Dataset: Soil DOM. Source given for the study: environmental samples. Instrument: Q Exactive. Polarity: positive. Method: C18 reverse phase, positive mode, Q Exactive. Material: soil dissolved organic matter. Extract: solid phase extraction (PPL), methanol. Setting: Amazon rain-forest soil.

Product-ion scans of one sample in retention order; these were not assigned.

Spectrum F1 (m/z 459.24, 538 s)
High (50-100%): 459.236. Mid (10-50%): 95.085 107.085 109.101 119.085 121.101 123.080 133.101 135.080 149.095 157.101 159.116 175.111 395.217.

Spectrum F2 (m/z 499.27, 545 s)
High (50-100%): 95.085 105.033 105.070 107.085 109.064 109.101 111.080 121.100 123.080 135.080 159.116. Mid (10-50%): 119.085 175.074 481.299.

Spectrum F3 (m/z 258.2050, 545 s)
High (50-100%): 226.179. Mid (10-50%): 163.147 180.174 181.158. Low (0-10%): 81.070 83.085 95.085 97.101 107.085 121.101 173.132 198.184 208.168.

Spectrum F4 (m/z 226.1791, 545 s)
High (50-100%): 180.174 226.179. Mid (10-50%): 81.070 83.085 93.069 95.085 97.101 107.085 121.101 162.007 163.147 181.158 208.168. Low (0-10%): 198.184.

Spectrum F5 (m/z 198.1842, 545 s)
High (50-100%): 91.054 198.184. Mid (10-50%): 83.085 97.101 163.147 181.158. Low (0-10%): 100.075 107.085 114.091 121.101 123.117 125.096 135.116 181.101.

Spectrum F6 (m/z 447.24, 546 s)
High (50-100%): 81.070 95.085 107.085 109.064 109.101 119.085 121.100 133.101 135.080 145.100 149.096 161.096 429.224 447.244.

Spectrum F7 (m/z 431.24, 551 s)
High (50-100%): 81.070 95.085 107.085 109.064 109.101 119.085 121.101 123.080 133.101 145.101 213.126 367.225 395.220 413.232.

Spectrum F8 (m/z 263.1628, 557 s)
High (50-100%): 249.147. Mid (10-50%): 175.147 231.137 263.163. Low (0-10%): 189.127 203.142 231.101.

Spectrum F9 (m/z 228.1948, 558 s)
High (50-100%): 95.085 109.100 175.147. Mid (10-50%): 81.069 83.085 93.069 97.100 111.080 119.085 133.100 147.116 151.147 193.157. Low (0-10%): 228.194.

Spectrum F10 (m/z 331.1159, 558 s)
High (50-100%): 191.069 331.116. Mid (10-50%): 98.984. Low (0-10%): 149.059 161.059 163.038 175.038 176.988 190.062 289.105.

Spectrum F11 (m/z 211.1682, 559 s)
High (50-100%): 95.085 109.101 175.147. Mid (10-50%): 81.070 83.085 93.069 97.064 97.101 119.085 133.101 147.116 151.147 193.158 211.168.

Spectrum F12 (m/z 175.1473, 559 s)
High (50-100%): 175.147. Mid (10-50%): 81.070 91.054 93.070 95.085 105.069 119.085 133.101 147.116. Low (0-10%): 79.054 88.021 107.085 109.101 121.101.

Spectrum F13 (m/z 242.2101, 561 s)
High (50-100%): 242.210. Mid (10-50%): 81.070 95.085 109.101 175.147 210.184. Low (0-10%): 83.085 93.069 97.101 119.085 133.100 147.116 193.158 225.184.

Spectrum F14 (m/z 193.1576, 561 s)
High (50-100%): 175.147 193.158. Mid (10-50%): 81.070 91.054 93.070 95.085 105.069 107.085 109.101 119.085 133.101 135.116 147.116 149.132.

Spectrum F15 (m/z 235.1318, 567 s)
High (50-100%): 179.069 235.132. Mid (10-50%): 161.059 217.121. Low (0-10%): 133.101 147.117 151.075 162.066 175.074 175.111 189.126 189.163 193.122.

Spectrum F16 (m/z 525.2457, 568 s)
High (50-100%): 105.033 217.085 445.235 489.224 525.242. Mid (10-50%): 95.085 173.095 199.074 273.146 359.161 427.225 461.230 463.246 507.232.

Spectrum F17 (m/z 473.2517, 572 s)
High (50-100%): 473.252. Mid (10-50%): 93.070 95.085 107.085 109.101 119.085 121.101 123.080 133.100 135.080 145.101 159.116 161.096 173.132.

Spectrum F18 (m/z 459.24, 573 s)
High (50-100%): 95.085 105.033 107.085 109.101 119.085 121.101 123.080 133.101 135.080 145.101 159.116 187.111 201.127 441.262.

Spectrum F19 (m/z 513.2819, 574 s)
High (50-100%): 95.085 105.033 107.085 109.064 109.101 121.100 123.080 133.101 145.100 147.080 159.116 161.095 171.116 175.111.

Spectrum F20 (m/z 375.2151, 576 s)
High (50-100%): 325.178 375.215. Mid (10-50%): 85.064 93.070 95.085 107.085 135.116 151.038 191.070 203.069 217.085 315.193 343.189 357.205.

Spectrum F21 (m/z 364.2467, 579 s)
High (50-100%): 347.220. Mid (10-50%): 109.064 111.080 133.101 139.075 161.095 175.111 193.121 203.106 255.173 273.183 297.183 315.194 329.209.

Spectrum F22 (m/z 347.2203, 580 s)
High (50-100%): 329.209 347.220. Mid (10-50%): 111.080 119.085 133.101 147.116 157.101 161.096 175.111 255.174 287.162 297.183 301.214 315.194.

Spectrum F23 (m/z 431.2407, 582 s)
High (50-100%): 431.237. Mid (10-50%): 81.070 95.085 107.085 109.064 109.101 119.085 121.101 123.080 135.080 145.101 147.116 395.217 413.227.

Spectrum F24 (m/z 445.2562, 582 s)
High (50-100%): 81.070 95.085 107.085 119.085 121.101 133.101 135.116 157.101 175.111 187.111 257.080 409.238 413.232 427.246.

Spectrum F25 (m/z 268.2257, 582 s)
High (50-100%): 81.070 95.085 109.101. Mid (10-50%): 83.085 93.069 107.085 121.101 123.116 133.100 135.116 149.132 215.179 251.199 268.226.

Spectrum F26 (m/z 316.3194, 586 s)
High (50-100%): 316.319. Mid (10-50%): 88.075 106.086. Low (0-10%): 85.101.

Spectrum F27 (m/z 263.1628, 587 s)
High (50-100%): 231.137 249.147 263.163. Mid (10-50%): 175.147 203.142. Low (0-10%): 95.049 105.069 119.085 133.101 147.080 185.132.

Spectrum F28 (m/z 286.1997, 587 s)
High (50-100%): 223.168. Mid (10-50%): 149.132 167.106 173.132 191.142 195.137 269.173. Low (0-10%): 95.085 135.080 209.153 219.137 237.147 251.163 255.158.

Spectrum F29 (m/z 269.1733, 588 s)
High (50-100%): 195.137. Mid (10-50%): 95.085 107.085 109.101 135.080 137.095 139.075 149.132 167.106 173.131 191.142 223.168 237.148 269.171.

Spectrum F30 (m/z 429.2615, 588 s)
High (50-100%): 107.085 345.206. Mid (10-50%): 95.085 105.033 109.101 121.100 133.101 135.080 145.101 149.096 221.116 223.095 411.212 411.253.
